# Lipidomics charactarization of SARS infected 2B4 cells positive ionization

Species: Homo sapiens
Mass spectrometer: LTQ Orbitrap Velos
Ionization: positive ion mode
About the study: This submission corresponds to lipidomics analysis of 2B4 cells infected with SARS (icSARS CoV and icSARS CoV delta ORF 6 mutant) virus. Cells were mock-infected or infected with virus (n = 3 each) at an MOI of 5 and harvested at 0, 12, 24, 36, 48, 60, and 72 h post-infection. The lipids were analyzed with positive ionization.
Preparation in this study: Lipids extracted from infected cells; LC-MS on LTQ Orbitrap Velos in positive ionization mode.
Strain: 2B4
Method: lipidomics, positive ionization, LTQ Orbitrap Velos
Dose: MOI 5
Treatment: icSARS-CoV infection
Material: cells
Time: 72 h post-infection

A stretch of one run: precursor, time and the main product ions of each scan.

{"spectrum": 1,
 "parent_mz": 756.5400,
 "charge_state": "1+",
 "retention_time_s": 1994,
 "mzs": [183.997, 184.981, 185.977, 738.487, 615.426, 255.146],
 "intensities": [100, 29, 10, 6, 5, 5]}

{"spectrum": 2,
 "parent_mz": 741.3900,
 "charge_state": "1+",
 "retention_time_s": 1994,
 "mzs": [724.362, 600.519, 723.689, 183.995, 678.317, 682.496],
 "intensities": [100, 22, 21, 8, 8, 4]}

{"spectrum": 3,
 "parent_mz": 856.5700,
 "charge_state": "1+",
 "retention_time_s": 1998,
 "mzs": [184.008, 184.986, 671.594, 838.494, 657.632, 769.548, 185.997, 839.477, 314.349],
 "intensities": [100, 19, 18, 18, 11, 6, 6, 5, 5]}

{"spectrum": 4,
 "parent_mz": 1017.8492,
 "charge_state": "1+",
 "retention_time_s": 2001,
 "mzs": [999.685, 1000.716, 498.245, 932.645, 993.580, 981.963, 973.914, 850.466, 500.414, 990.901, 626.520, 857.755, 881.496, 957.089],
 "intensities": [100, 66, 46, 37, 32, 28, 25, 21, 20, 20, 19, 17, 17, 17]}

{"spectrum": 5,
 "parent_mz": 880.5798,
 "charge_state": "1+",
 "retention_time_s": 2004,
 "mzs": [184.002, 556.525, 862.567, 621.574, 695.552, 681.583, 793.539],
 "intensities": [100, 17, 13, 9, 7, 6, 5]}

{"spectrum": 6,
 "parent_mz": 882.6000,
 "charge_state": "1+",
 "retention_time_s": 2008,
 "mzs": [184.006, 622.508, 864.598, 185.039, 283.043, 697.709, 623.613, 865.585, 621.563, 558.599, 795.516, 683.622, 287.111, 186.039],
 "intensities": [100, 94, 86, 30, 26, 21, 21, 14, 13, 11, 11, 11, 9, 8]}

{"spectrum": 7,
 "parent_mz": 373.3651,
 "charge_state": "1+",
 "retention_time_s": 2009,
 "mzs": [355.322, 93.034, 281.231, 317.200, 357.061, 316.300],
 "intensities": [100, 75, 9, 7, 7, 6]}

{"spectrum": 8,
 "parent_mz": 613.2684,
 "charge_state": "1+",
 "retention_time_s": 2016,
 "mzs": [596.164, 239.186, 339.963, 557.346],
 "intensities": [100, 42, 14, 6]}

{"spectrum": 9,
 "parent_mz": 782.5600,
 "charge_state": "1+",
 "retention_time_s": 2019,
 "mzs": [184.029, 185.021, 764.580, 641.532, 186.021],
 "intensities": [100, 17, 10, 7, 5]}

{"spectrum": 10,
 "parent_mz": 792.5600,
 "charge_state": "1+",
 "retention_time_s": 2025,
 "mzs": [607.587, 184.021, 606.598, 605.569, 774.550, 651.543],
 "intensities": [100, 36, 19, 14, 8, 6]}

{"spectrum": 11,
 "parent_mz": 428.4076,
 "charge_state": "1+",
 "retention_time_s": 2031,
 "mzs": [270.249, 185.124, 368.311, 410.347],
 "intensities": [100, 62, 7, 4]}

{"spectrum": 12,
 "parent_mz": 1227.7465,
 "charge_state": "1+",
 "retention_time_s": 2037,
 "mzs": [1209.755, 1006.697, 1164.620, 1042.708, 844.653, 1024.668, 1098.673, 1154.741, 986.521, 862.643, 900.821, 731.575, 520.456, 985.604],
 "intensities": [100, 50, 41, 37, 37, 36, 23, 23, 21, 19, 17, 16, 15, 15]}

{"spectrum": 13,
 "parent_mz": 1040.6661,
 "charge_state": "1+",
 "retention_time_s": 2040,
 "mzs": [1022.673, 536.504, 860.728, 878.631, 554.589, 698.570],
 "intensities": [100, 16, 12, 5, 5, 4]}

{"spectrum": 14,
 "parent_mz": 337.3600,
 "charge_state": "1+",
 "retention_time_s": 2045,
 "mzs": [321.288, 303.265, 320.308, 319.276, 281.142, 263.197, 254.205, 240.217, 149.160, 212.199, 268.314],
 "intensities": [100, 44, 23, 14, 11, 10, 8, 5, 5, 4, 4]}

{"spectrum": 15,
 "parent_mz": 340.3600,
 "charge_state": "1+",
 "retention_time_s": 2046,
 "mzs": [322.321, 304.296, 323.319, 265.229, 305.289, 247.230, 266.240, 135.065, 284.184, 95.093, 283.238, 248.230, 109.078, 81.103],
 "intensities": [100, 50, 28, 17, 13, 9, 7, 7, 6, 5, 5, 5, 5, 4]}

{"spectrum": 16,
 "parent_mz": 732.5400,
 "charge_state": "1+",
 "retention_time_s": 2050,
 "mzs": [184.014, 185.011, 186.022],
 "intensities": [100, 26, 11]}

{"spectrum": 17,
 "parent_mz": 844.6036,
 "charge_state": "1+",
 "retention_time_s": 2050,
 "mzs": [659.581, 520.493, 502.473, 264.197, 504.501],
 "intensities": [100, 22, 21, 18, 4]}

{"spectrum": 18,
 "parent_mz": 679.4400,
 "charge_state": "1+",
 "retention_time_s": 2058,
 "mzs": [623.397, 184.031, 661.439, 185.002, 567.316, 340.286, 595.452],
 "intensities": [100, 54, 53, 15, 13, 10, 8]}

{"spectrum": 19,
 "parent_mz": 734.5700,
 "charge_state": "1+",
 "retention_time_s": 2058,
 "mzs": [184.008, 716.527, 480.346, 593.528, 184.918, 549.496, 186.016],
 "intensities": [100, 11, 11, 9, 6, 5, 4]}

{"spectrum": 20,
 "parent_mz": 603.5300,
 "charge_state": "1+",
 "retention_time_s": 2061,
 "mzs": [603.537, 265.200, 341.277, 321.242, 529.481, 319.252, 247.177, 585.481, 547.366, 263.169, 267.198, 135.037, 149.048, 339.255],
 "intensities": [100, 55, 19, 13, 12, 11, 9, 8, 7, 7, 5, 4, 4, 3]}

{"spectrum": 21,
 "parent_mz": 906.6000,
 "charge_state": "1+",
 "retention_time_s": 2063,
 "mzs": [888.647, 646.614, 889.567, 184.071, 721.739, 668.253, 874.678, 283.120, 355.194, 707.644, 648.029, 832.727, 808.446, 862.603],
 "intensities": [100, 60, 14, 12, 11, 9, 8, 8, 7, 7, 7, 7, 7, 6]}

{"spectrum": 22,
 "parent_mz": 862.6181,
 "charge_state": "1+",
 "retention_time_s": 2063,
 "mzs": [184.072, 207.997, 264.267, 775.517, 236.027, 265.271],
 "intensities": [100, 13, 11, 9, 7, 5]}

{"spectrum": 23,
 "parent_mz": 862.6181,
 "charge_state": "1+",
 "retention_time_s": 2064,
 "mzs": [844.639, 520.529, 538.598, 677.520, 775.500],
 "intensities": [100, 36, 16, 12, 8]}

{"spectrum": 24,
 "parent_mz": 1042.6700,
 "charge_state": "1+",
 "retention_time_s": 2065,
 "mzs": [1024.720, 1042.659, 1025.682, 1034.060, 538.497, 871.614, 880.725],
 "intensities": [100, 18, 10, 7, 6, 6, 4]}

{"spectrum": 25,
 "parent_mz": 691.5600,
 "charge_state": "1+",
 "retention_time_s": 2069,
 "mzs": [184.072, 185.076, 186.077],
 "intensities": [100, 29, 13]}

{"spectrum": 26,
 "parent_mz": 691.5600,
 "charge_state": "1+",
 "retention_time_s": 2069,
 "mzs": [184.006, 185.008, 673.559, 186.035, 550.574],
 "intensities": [100, 34, 23, 17, 5]}

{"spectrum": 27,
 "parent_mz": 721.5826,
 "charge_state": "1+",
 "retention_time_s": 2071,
 "mzs": [184.024, 703.531, 665.369, 362.206, 363.207, 704.476, 661.440],
 "intensities": [100, 11, 9, 8, 7, 5, 5]}

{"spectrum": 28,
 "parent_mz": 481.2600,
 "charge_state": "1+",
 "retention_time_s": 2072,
 "mzs": [445.269, 481.259, 425.231, 424.330, 463.369, 446.278, 369.156, 340.246],
 "intensities": [100, 43, 34, 13, 9, 7, 7, 5]}

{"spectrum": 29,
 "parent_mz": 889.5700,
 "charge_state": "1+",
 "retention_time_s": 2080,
 "mzs": [629.565, 871.607, 282.931, 889.581, 505.322, 802.598, 753.521, 628.591, 607.574, 872.644, 758.638, 627.590, 284.019, 606.478],
 "intensities": [100, 39, 20, 15, 12, 12, 12, 12, 10, 10, 10, 7, 6, 4]}

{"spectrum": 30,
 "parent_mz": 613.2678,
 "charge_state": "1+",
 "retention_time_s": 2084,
 "mzs": [596.129, 239.159, 557.331, 339.957, 327.244, 594.617],
 "intensities": [100, 43, 21, 16, 13, 5]}
